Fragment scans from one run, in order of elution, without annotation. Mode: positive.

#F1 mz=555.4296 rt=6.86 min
- large: 255.232 / 256.236 / 537.400
- small: 555.429 / 538.405

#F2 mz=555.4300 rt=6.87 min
- large: 255.233 / 537.400 / 256.236
- small: 555.430 / 538.405

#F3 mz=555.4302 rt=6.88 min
- large: 255.232 / 256.236 / 537.400
- small: 555.430 / 538.403 / 133.086

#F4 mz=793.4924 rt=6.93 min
- large: 793.492 / 635.361 / 651.358 / 791.482 / 636.360 / 652.357 / 535.271 / 463.254 / 789.528 / 171.139 / 637.367
- small: 563.305 / 331.172 / 287.146 / 653.360 / 285.134 / 549.292 / 790.508 / 243.121 / 199.094 / 199.135 / 419.225

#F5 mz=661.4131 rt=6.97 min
- large: 519.277 / 661.417 / 503.285 / 658.423 / 520.282 / 403.191 / 504.288 / 659.426 / 331.173
- small: 285.133 / 417.212 / 404.196 / 459.260 / 431.229 / 171.064 / 243.122 / 257.102 / 241.104 / 445.243 / 657.416 / 199.093 / 199.135

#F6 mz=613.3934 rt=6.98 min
- large: 613.393 / 475.250 / 199.133 / 459.256
- small: 610.365 / 215.130 / 359.168 / 227.202 / 215.091 / 490.324 / 387.201 / 460.253 / 611.379 / 401.219 / 550.340 / 285.130 / 287.146 / 241.103 / 373.184 / 184.077 / 171.140 / 213.073

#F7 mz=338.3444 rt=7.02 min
- large: 338.340 / 135.115 / 121.064 / 336.710 / 121.099 / 149.135
- small: 212.201 / 254.248 / 177.123 / 268.262 / 307.162 / 123.118 / 167.144 / 240.227 / 277.254 / 321.320

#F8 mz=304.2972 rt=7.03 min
- large: 304.300
- small: 80.050 / 172.970 / 285.216 / 177.152

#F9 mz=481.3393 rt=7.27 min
- large: 283.264 / 284.265 / 89.060 / 133.087
- small: 177.112 / 221.140 / 283.225 / 87.044 / 479.335 / 99.113

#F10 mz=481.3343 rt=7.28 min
- large: 283.263 / 89.060 / 133.087 / 284.266
- small: 177.112 / 134.089 / 87.044

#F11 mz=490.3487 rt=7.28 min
- large: 283.264 / 284.265 / 133.086
- small: 89.059 / 488.299 / 239.240 / 177.112 / 210.113

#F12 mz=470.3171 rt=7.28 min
- large: 283.265 / 284.271 / 470.316
- small: 95.086 / 144.078 / 89.062 / 285.268 / 419.227 / 166.088 / 239.243 / 188.098 / 265.170 / 219.218 / 377.213

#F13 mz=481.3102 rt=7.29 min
- large: 481.307 / 283.263 / 89.059 / 284.267 / 133.087
- small: 177.112 / 285.273

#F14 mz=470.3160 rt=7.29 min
- large: 283.263 / 284.266 / 470.316 / 239.238
- small: 177.112 / 89.060 / 109.104 / 144.077 / 333.201

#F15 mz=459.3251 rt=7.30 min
- large: 283.264 / 284.267 / 133.087 / 89.059 / 177.115
- small: 265.164 / 221.136 / 155.098

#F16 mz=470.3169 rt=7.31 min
- large: 283.263 / 284.269 / 239.237
- small: 470.315 / 166.089 / 133.085 / 89.058 / 177.115 / 188.104 / 97.101

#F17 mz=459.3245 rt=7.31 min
- large: 283.264 / 133.085 / 284.268 / 89.059 / 177.114
- small: 239.236 / 221.138

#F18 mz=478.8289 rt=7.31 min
- large: 283.263 / 284.268 / 89.059
- small: 133.082 / 239.237 / 83.085 / 177.112 / 199.167 / 200.174 / 470.323 / 283.171 / 124.081 / 478.834 / 285.705 / 85.104 / 199.130 / 221.142

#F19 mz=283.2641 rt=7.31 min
- large: 242.282 / 177.111 / 231.898 / 260.897

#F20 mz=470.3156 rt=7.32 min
- large: 283.264 / 284.268
- small: 177.115 / 239.235 / 470.311 / 95.085 / 133.085 / 307.177 / 85.100 / 210.123 / 89.058

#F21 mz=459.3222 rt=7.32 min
- large: 283.263 / 284.271 / 133.085 / 177.111 / 89.060
- small: 221.136 / 131.067

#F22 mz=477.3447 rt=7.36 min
- large: 255.232 / 256.234 / 283.263 / 284.262 / 157.125 / 177.118
- small: 255.198 / 193.197 / 133.084 / 213.218 / 295.232 / 79.055 / 251.046 / 394.410 / 233.100 / 162.904 / 237.223 / 241.238 / 289.076 / 475.314 / 340.002 / 409.298

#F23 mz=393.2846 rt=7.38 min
- large: 283.262 / 133.088 / 89.061 / 239.234 / 177.116 / 284.269 / 240.243 / 391.243
- small: 127.151 / 167.170 / 283.188 / 372.232 / 102.064 / 87.044 / 171.137 / 219.127 / 221.124 / 390.760 / 279.229 / 391.297 / 117.090 / 251.121

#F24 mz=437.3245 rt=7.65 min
- large: 437.324 / 98.984
- small: 116.993 / 151.110 / 420.659 / 377.277 / 187.081 / 196.984 / 287.217 / 177.160 / 335.298 / 374.277 / 192.018 / 219.207 / 255.227 / 249.221 / 421.352 / 135.119 / 319.302 / 431.185 / 261.254 / 291.128

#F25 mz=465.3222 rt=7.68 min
- large: 465.316 / 299.058 / 95.084 / 225.047 / 92.060 / 301.152 / 341.284 / 97.092 / 406.306
- small: 269.244 / 309.287 / 461.327 / 356.069 / 124.121 / 403.354 / 341.223 / 122.104 / 301.050 / 405.282 / 109.064 / 177.099 / 345.276

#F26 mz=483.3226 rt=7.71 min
- large: 481.354 / 158.121 / 481.270 / 481.554 / 368.065 / 469.874 / 479.308
- small: 199.163 / 89.057 / 209.152 / 330.162 / 481.209 / 132.861 / 281.050 / 165.092 / 283.263 / 289.283 / 425.305 / 233.225 / 407.361

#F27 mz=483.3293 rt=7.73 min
- large: 481.350 / 483.330
- small: 480.553 / 481.292 / 133.085 / 87.042 / 476.325 / 281.202 / 284.177 / 371.202 / 481.556 / 107.085 / 168.110 / 412.218 / 204.133 / 481.265 / 227.196 / 464.286 / 140.115 / 201.164 / 393.199 / 423.220

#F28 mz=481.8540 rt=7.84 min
- large: 311.293 / 133.085 / 312.296 / 95.085
- small: 109.102 / 351.213 / 188.098 / 89.061 / 313.320 / 377.226 / 123.119 / 193.848 / 135.117 / 313.297 / 283.179 / 131.071 / 265.229 / 455.303 / 96.088 / 83.082 / 191.090 / 205.117

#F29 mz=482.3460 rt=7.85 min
- large: 311.294 / 312.299
- small: 89.061 / 188.102 / 480.296 / 87.045 / 133.086 / 313.306 / 115.114 / 174.155 / 267.254 / 117.090

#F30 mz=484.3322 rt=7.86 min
- large: 311.295 / 312.299
- small: 267.267 / 89.058 / 133.085 / 421.241 / 481.258 / 144.080 / 95.084 / 109.102 / 81.068

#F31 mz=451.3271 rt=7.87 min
- large: 311.296 / 89.058 / 133.084 / 312.299
- small: 177.108 / 178.116 / 183.178 / 175.098 / 207.091 / 227.200 / 221.134 / 268.288 / 80.056 / 134.093 / 171.135 / 435.300 / 318.198

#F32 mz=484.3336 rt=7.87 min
- large: 311.295 / 312.295
- small: 177.114 / 133.085 / 481.351 / 144.073 / 85.101 / 267.267 / 482.361 / 166.089 / 173.157 / 95.088 / 109.096

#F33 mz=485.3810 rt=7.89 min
- large: 485.378 / 311.297 / 312.302
- small: 89.059 / 115.112 / 201.165 / 311.258 / 482.291 / 177.114 / 111.121 / 267.269 / 277.088 / 483.312 / 193.143 / 312.255 / 183.201 / 429.322 / 237.166 / 188.104 / 152.998 / 249.104 / 117.090

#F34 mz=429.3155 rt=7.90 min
- large: 311.295 / 133.087 / 89.060 / 312.296 / 177.110
- small: 171.142 / 219.126 / 110.105 / 267.269 / 155.100 / 124.088 / 427.354 / 142.094 / 134.090 / 175.099 / 87.045 / 310.988 / 119.086 / 288.061 / 357.290 / 109.101 / 410.267

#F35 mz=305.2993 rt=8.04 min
- large: 305.302 / 80.049
- small: 199.162 / 302.201 / 121.052 / 262.825 / 263.829

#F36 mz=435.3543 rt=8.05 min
- large: 98.984 / 267.176
- small: 313.303 / 147.070 / 283.263 / 299.297 / 113.052 / 227.198 / 267.086 / 215.163 / 392.905 / 329.314 / 109.099

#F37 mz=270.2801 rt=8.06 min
- large: 270.282
- small: 90.053 / 143.973 / 254.251 / 211.203 / 83.082 / 215.146

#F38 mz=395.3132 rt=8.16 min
- large: 395.313 / 393.204
- small: 191.185 / 281.842 / 87.043 / 380.245 / 379.203 / 282.283 / 393.313 / 378.824

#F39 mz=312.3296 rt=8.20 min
- large: 312.327
- small: 310.318 / 265.247 / 310.270 / 309.845 / 159.118

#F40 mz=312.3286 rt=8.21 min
- large: 312.327
- small: 182.915 / 103.040 / 193.160 / 251.203 / 101.058 / 271.169 / 270.268 / 111.077 / 295.202 / 310.385 / 285.787

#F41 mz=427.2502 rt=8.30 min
- large: 109.101 / 427.250 / 127.108 / 393.373 / 229.003
- small: 373.313 / 267.258 / 197.008 / 137.086 / 265.081 / 85.030 / 83.084 / 107.087 / 425.229 / 128.102 / 135.121 / 189.089 / 177.093 / 281.065 / 110.103 / 249.993 / 279.089

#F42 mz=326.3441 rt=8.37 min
- large: 326.344 / 284.294 / 81.072
- small: 309.136 / 285.289 / 324.321 / 324.360 / 107.069 / 286.307 / 146.109 / 256.879 / 265.857 / 284.332

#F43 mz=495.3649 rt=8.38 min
- large: 98.983 / 87.052 / 186.125 / 255.234 / 343.166 / 127.147 / 339.308 / 375.322 / 493.218 / 173.141 / 493.259 / 493.394 / 129.139 / 328.204 / 493.347 / 326.315 / 325.312 / 477.409 / 390.747

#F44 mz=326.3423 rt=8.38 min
- large: 326.345 / 284.298
- small: 285.294 / 145.098 / 157.094 / 186.217 / 228.093 / 177.118 / 324.333 / 137.140 / 323.977 / 324.235 / 171.079 / 105.070

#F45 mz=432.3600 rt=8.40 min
- large: 98.985 / 191.109 / 432.362 / 151.074 / 164.090 / 283.263 / 116.998 / 173.098 / 175.197 / 189.089
- small: 325.273 / 430.327 / 205.120 / 325.306 / 415.365 / 152.098 / 228.996 / 413.338 / 414.375 / 204.110 / 227.204 / 312.298

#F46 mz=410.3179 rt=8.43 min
- large: 410.317 / 135.115 / 151.076 / 95.086 / 148.122 / 163.110 / 201.164
- small: 83.089 / 220.144 / 395.355 / 218.130 / 138.072 / 149.132 / 177.161 / 147.120 / 163.075 / 407.179 / 107.085 / 195.212 / 161.122 / 206.124 / 322.263

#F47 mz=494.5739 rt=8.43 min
- large: 169.198 / 312.296 / 98.983 / 133.083 / 491.526 / 161.121 / 436.357 / 89.057 / 116.996 / 193.112 / 261.165 / 266.063 / 227.197 / 284.157 / 349.124 / 279.798 / 395.350 / 436.246 / 143.108 / 261.247 / 313.312 / 99.080

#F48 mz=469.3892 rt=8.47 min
- large: 469.387 / 467.342 / 466.537 / 467.533
- small: 219.127 / 367.708 / 301.061 / 466.309 / 265.268 / 126.949 / 326.295 / 392.148 / 433.334 / 467.229 / 385.739 / 467.822 / 466.205 / 467.145 / 407.204 / 421.356

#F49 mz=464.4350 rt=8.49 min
- large: 223.068 / 311.301 / 299.064 / 135.078 / 223.127 / 227.200 / 98.983 / 85.102 / 462.498 / 271.233 / 312.298 / 393.344 / 95.048 / 374.090 / 417.375 / 177.110 / 260.056 / 306.231 / 225.046 / 79.052 / 201.011 / 281.053

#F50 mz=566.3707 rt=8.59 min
- large: 566.372 / 227.200 / 283.265 / 311.298 / 564.418 / 282.278 / 228.208 / 310.313
- small: 564.392 / 408.982 / 519.414 / 87.046 / 437.778 / 221.147 / 307.277 / 117.001 / 327.352 / 370.344 / 118.098 / 199.125 / 521.182 / 172.146

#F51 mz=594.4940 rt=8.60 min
- large: 339.326 / 577.470 / 340.333 / 311.294 / 594.488 / 310.315 / 87.043 / 117.090 / 115.114
- small: 175.133 / 133.085 / 312.297 / 233.174 / 327.340 / 341.331 / 99.078 / 227.195 / 135.101 / 203.130 / 159.138 / 592.432 / 147.116

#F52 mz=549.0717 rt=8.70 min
- large: 117.091 / 146.116 / 175.131 / 311.289 / 233.179 / 199.168 / 99.080 / 115.072 / 204.154 / 133.085 / 193.155 / 546.393 / 82.961 / 255.237 / 118.090
- small: 371.354 / 546.424 / 147.111 / 291.237 / 87.043 / 281.300 / 283.262

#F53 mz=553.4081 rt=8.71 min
- large: 553.408
- small: 227.203 / 117.092 / 311.295 / 87.047 / 175.132 / 312.298 / 550.387 / 199.167 / 89.059 / 551.616 / 551.516 / 175.109 / 550.625 / 291.193 / 367.274 / 328.702 / 171.141 / 86.098 / 381.275 / 228.199 / 292.223

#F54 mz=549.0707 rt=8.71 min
- large: 199.170 / 117.089 / 227.200 / 228.204 / 108.086 / 233.175 / 311.290 / 407.303 / 177.128 / 175.133 / 146.114 / 312.317 / 89.062 / 137.101 / 295.234 / 547.229 / 341.312 / 406.132 / 84.089 / 509.574
- small: 87.041 / 449.128

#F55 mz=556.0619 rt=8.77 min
- large: 117.091 / 553.407 / 175.133 / 233.179 / 554.424 / 291.220 / 186.123 / 204.159 / 244.169 / 81.033 / 292.220 / 227.201 / 203.156 / 118.096 / 291.720
- small: 108.087 / 315.206 / 224.170 / 536.519 / 157.102 / 214.157 / 234.173

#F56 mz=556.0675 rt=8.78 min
- large: 117.092 / 175.134 / 186.124 / 99.080 / 81.032 / 554.415 / 146.116 / 215.145 / 166.119 / 553.348 / 291.225 / 137.102 / 536.498 / 313.197 / 553.399 / 311.129 / 221.150 / 224.148 / 357.273 / 295.227 / 124.090 / 332.238

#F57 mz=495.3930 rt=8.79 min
- large: 98.983 / 267.172 / 116.995 / 435.367 / 436.368 / 493.355 / 359.364 / 451.524
- small: 100.083 / 283.262 / 85.101 / 457.344 / 366.815 / 239.147 / 244.030 / 283.167 / 356.336 / 476.448 / 176.150 / 361.885 / 437.365 / 478.435

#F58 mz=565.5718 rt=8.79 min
- large: 282.281 / 311.311 / 310.315 / 565.565 / 281.297 / 283.283 / 186.124 / 233.169 / 299.307 / 175.135 / 328.342 / 562.329 / 117.094 / 313.196 / 99.078
- small: 280.267 / 327.336 / 312.316 / 563.364 / 203.092 / 206.148 / 177.102

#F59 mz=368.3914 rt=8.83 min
- large: 368.392
- small: 256.272 / 349.321 / 144.104 / 299.058 / 235.119 / 326.015 / 200.200 / 130.157

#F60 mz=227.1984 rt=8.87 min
- large: 227.201
- small: 168.111 / 111.082 / 133.028 / 81.070 / 163.935 / 191.009

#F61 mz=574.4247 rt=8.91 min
- large: 117.091 / 186.123 / 233.179 / 571.414 / 81.032 / 175.131 / 204.151 / 389.248 / 195.151 / 393.283 / 356.926 / 157.104 / 177.118 / 311.712 / 133.091 / 159.113 / 186.079
- small: 77.061 / 171.140 / 279.203 / 571.475 / 244.180

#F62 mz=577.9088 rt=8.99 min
- large: 117.091 / 175.132 / 186.122 / 81.031 / 244.165 / 227.204 / 215.146 / 575.375 / 233.177 / 108.085 / 157.122 / 101.095 / 87.044 / 204.156 / 273.186 / 255.236 / 577.913 / 371.241 / 447.300 / 282.286 / 279.227 / 310.303

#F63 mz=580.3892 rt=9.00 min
- large: 580.391 / 255.237 / 117.091 / 227.202 / 282.280 / 175.131 / 559.461 / 255.152 / 578.406
- small: 228.206 / 305.216 / 280.262 / 324.288 / 247.823 / 493.302 / 244.154 / 371.226 / 131.069 / 389.234 / 413.073 / 577.396 / 101.056

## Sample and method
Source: Homo sapiens
Acquired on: maXis impact HD
Material: stool (fecal swab)
Extract: 90% ethanol-water
Method: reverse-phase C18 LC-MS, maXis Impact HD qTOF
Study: American Gut Phase 1 - Metabolomics
Keywords: human, stool, fecal, metabolome
